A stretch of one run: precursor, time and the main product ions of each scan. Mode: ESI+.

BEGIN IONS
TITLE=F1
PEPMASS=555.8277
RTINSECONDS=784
73.064 1
89.059 2
117.091 1
133.087 3
168.103 1
177.110 2
199.125 6
221.140 4
265.162 2
276.158 3
278.166 1
298.165 1
309.168 1
337.201 1
367.887 1
367.907 1
368.220 1
397.240 1
411.919 1
415.085 1
420.258 1
441.265 1
499.973 1
507.549 1
529.317 1
544.785 1
551.081 1
555.834 100
END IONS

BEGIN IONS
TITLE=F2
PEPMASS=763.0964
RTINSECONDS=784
668.790 1
708.741 1
747.997 1
748.073 1
748.403 1
748.760 1
757.573 1
763.097 100
END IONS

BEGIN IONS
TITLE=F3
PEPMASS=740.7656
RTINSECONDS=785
87.045 2
89.055 1
133.082 1
177.113 1
210.113 2
397.245 1
507.311 2
594.958 2
617.384 1
626.695 2
632.056 2
668.116 2
675.611 2
705.413 2
705.956 2
712.288 2
718.734 1
724.398 1
735.614 2
735.744 3
735.857 3
736.516 2
737.278 2
737.933 2
738.731 2
739.124 2
739.252 3
740.769 100
END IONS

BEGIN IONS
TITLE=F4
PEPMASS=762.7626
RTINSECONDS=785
73.026 1
95.045 1
232.132 1
284.176 1
323.845 1
431.929 1
489.244 1
687.818 1
731.732 1
748.084 1
753.785 1
754.950 1
755.737 1
756.359 1
757.080 2
758.311 1
759.449 1
759.621 2
760.948 1
762.764 100
END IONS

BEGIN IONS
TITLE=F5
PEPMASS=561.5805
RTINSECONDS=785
73.026 2
87.041 2
89.060 2
133.086 2
177.115 3
178.116 1
199.121 2
222.139 1
226.117 3
237.803 2
239.142 1
243.150 2
250.831 2
265.164 2
287.174 1
294.853 2
298.168 1
301.850 2
331.193 2
414.750 2
492.959 1
494.518 2
510.985 3
537.630 1
547.833 2
556.562 1
558.461 1
561.581 100
END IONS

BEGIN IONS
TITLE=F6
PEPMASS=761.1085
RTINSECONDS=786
89.056 1
144.076 1
188.103 1
279.816 1
329.150 1
362.721 1
460.245 2
529.785 1
663.964 1
721.157 1
736.311 2
740.742 1
741.090 2
741.576 1
742.164 2
742.697 1
754.257 2
755.707 2
755.765 1
756.715 1
761.110 100
END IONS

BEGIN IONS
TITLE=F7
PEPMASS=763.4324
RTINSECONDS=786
201.111 1
210.116 2
470.085 1
649.016 2
692.532 1
693.261 2
748.405 1
758.426 2
758.574 2
759.088 2
759.956 2
760.663 2
761.613 2
763.432 100
END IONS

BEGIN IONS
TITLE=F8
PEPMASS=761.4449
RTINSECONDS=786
97.060 2
199.127 1
532.077 1
584.325 1
712.798 1
731.405 1
739.771 1
740.762 1
742.844 2
746.240 1
752.669 1
753.668 1
755.377 2
755.700 1
755.752 2
756.124 2
756.449 1
757.014 1
757.358 2
758.047 1
758.576 4
758.981 2
759.148 1
759.402 2
759.521 1
761.444 100
END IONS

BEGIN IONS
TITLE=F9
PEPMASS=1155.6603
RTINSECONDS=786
589.354 1
918.677 2
1124.420 1
1148.018 1
1152.172 1
1152.596 2
1152.960 2
1153.407 2
1153.948 3
1154.160 1
1155.662 100
END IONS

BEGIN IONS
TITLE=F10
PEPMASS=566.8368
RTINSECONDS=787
73.022 2
80.054 1
102.070 2
133.086 4
177.112 1
221.136 4
243.149 3
265.165 1
287.176 2
309.168 3
309.183 2
323.862 2
331.206 1
353.212 1
397.744 1
411.926 1
415.258 1
441.263 2
452.539 2
459.277 1
476.255 1
529.652 1
540.078 1
543.289 2
544.649 1
558.341 1
558.426 2
566.837 100
END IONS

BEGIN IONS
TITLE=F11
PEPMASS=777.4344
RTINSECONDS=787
144.077 1
255.144 2
715.641 1
721.620 2
756.424 1
771.458 2
772.238 2
772.503 2
772.575 2
773.476 2
774.357 2
774.742 2
775.682 2
777.437 100
END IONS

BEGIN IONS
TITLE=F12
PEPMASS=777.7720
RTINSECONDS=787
232.127 1
651.584 2
699.012 2
726.955 1
740.666 2
740.765 1
743.395 2
756.414 1
768.155 1
770.391 2
771.048 1
771.440 1
774.333 1
775.423 2
775.673 2
775.815 1
776.169 2
777.771 100
END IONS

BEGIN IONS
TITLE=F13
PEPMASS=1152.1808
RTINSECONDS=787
177.111 1
1087.850 1
1089.406 2
1121.227 2
1122.135 1
1140.986 1
1150.176 1
1152.177 100
END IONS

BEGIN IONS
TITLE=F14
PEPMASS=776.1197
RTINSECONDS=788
134.086 1
177.111 1
407.224 1
610.265 1
654.348 2
662.737 2
662.815 1
713.099 2
713.206 1
737.060 2
739.498 2
745.722 2
756.091 1
759.559 2
767.221 1
769.138 1
770.122 1
770.438 1
770.597 2
773.131 2
774.373 2
776.119 100
END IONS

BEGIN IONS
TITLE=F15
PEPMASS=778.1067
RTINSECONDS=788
521.955 1
717.645 2
741.883 2
767.424 1
768.346 1
776.298 2
776.529 2
776.598 3
778.106 100
END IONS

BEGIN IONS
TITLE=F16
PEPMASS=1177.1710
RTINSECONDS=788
863.512 1
1065.475 1
1158.870 1
1168.145 1
1174.152 1
1175.195 2
1175.398 1
1177.172 100
END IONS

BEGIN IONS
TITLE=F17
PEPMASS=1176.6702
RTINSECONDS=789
1119.930 2
1138.162 1
1149.257 2
1172.810 2
1173.925 2
1174.612 1
1175.044 1
1176.671 100
END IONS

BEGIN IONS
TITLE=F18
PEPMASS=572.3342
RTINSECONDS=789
95.083 1
117.094 3
124.080 2
133.085 1
146.092 1
177.110 2
221.133 1
232.129 2
316.853 1
331.196 3
345.863 2
348.171 1
413.972 1
460.250 3
463.283 3
507.274 1
508.679 1
522.159 1
527.306 1
541.029 1
547.319 1
567.583 1
568.082 2
572.337 100
END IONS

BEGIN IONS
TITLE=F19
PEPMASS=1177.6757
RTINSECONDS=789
835.431 2
931.033 1
932.018 2
1078.843 1
1154.646 1
1173.023 2
1173.122 1
1175.058 2
1175.208 2
1175.482 2
1175.610 1
1175.765 1
1175.934 1
1176.125 1
1177.674 100
END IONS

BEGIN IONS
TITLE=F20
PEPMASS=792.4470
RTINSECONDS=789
499.021 1
690.458 1
708.013 1
743.480 1
763.164 1
767.977 1
771.092 1
773.859 1
776.748 1
784.486 1
786.162 2
787.708 1
789.296 1
790.637 2
792.446 100
END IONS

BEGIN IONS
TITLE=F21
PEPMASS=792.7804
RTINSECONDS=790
203.800 1
245.145 2
580.555 2
758.875 1
777.430 1
781.974 2
788.483 2
789.052 2
792.782 100
END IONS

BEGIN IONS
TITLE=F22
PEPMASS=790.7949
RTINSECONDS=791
67.018 1
89.059 1
117.091 1
157.102 1
210.117 1
449.763 2
605.447 2
723.419 2
732.198 1
763.743 2
763.829 1
775.514 2
776.075 1
782.723 1
785.443 1
785.783 1
786.279 1
787.465 2
787.527 2
788.881 2
789.094 1
789.149 1
790.794 100
END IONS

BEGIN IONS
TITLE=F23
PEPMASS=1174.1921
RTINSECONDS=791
210.920 1
970.981 1
991.551 1
1059.211 1
1089.365 1
1126.254 1
1126.828 2
1166.695 1
1169.333 1
1170.380 1
1170.887 3
1171.949 1
1172.636 3
1174.191 100
END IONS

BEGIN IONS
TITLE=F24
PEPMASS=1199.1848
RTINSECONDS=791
481.239 1
557.969 1
685.399 1
1054.388 1
1179.115 2
1191.294 2
1195.010 1
1197.376 2
1199.184 100
END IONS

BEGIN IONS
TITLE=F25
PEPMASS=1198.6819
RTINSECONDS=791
662.679 1
700.669 1
1044.007 1
1060.420 1
1126.626 1
1196.519 2
1196.597 1
1196.938 1
1197.106 2
1198.683 100
END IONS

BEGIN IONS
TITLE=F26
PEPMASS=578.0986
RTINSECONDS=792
87.045 2
89.058 2
117.090 2
133.082 5
221.137 1
235.790 2
235.809 4
243.152 4
287.682 2
323.872 4
356.236 1
364.220 3
397.237 2
419.754 1
441.239 1
485.969 3
496.783 1
543.993 3
544.328 1
556.309 3
573.069 1
573.328 3
574.018 2
578.097 100
END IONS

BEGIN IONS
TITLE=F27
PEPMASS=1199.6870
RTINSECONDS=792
1148.314 1
1185.616 1
1196.000 2
1196.175 2
1199.687 100
END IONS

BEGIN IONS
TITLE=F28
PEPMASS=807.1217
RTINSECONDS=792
573.469 1
671.944 1
723.631 2
744.210 1
760.313 2
760.390 1
767.628 2
791.022 2
792.618 1
792.706 1
795.413 1
796.878 1
800.784 1
801.154 1
802.236 2
802.479 1
804.736 1
805.054 2
805.145 1
807.123 100
END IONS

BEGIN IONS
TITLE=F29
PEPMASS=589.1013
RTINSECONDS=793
254.140 1
256.156 1
286.167 2
323.863 3
331.202 2
338.876 1
367.890 2
375.217 1
382.902 1
389.243 1
397.249 2
398.222 1
408.236 1
419.761 2
458.948 2
485.288 1
529.818 1
536.836 1
543.298 1
545.000 1
546.021 2
551.333 1
573.088 2
583.818 2
589.101 100
END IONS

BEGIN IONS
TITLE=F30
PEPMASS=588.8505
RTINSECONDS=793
89.060 2
131.070 3
133.086 3
144.079 3
161.116 1
166.092 2
168.103 2
221.140 3
250.805 3
265.166 5
293.157 3
298.167 2
382.913 1
463.272 2
472.893 2
486.301 4
499.948 2
507.808 1
513.809 2
518.556 3
529.315 2
544.332 2
545.001 1
573.335 1
576.801 1
577.066 2
581.791 3
588.853 100
END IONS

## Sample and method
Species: Mus musculus
MS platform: 6545 Q-TOF LC/MS
Study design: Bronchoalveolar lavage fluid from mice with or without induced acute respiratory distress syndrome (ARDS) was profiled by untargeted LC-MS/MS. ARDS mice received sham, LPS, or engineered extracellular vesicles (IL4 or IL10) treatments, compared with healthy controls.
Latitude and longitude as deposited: 40.00 N, 83.02 W
Material: bronchoalveolar lavage fluid
Health: ARDS
Extract: chloroform-methanol-water (1:3:1)
Treatment: ARDS, engineered EVs (IL4)
Title: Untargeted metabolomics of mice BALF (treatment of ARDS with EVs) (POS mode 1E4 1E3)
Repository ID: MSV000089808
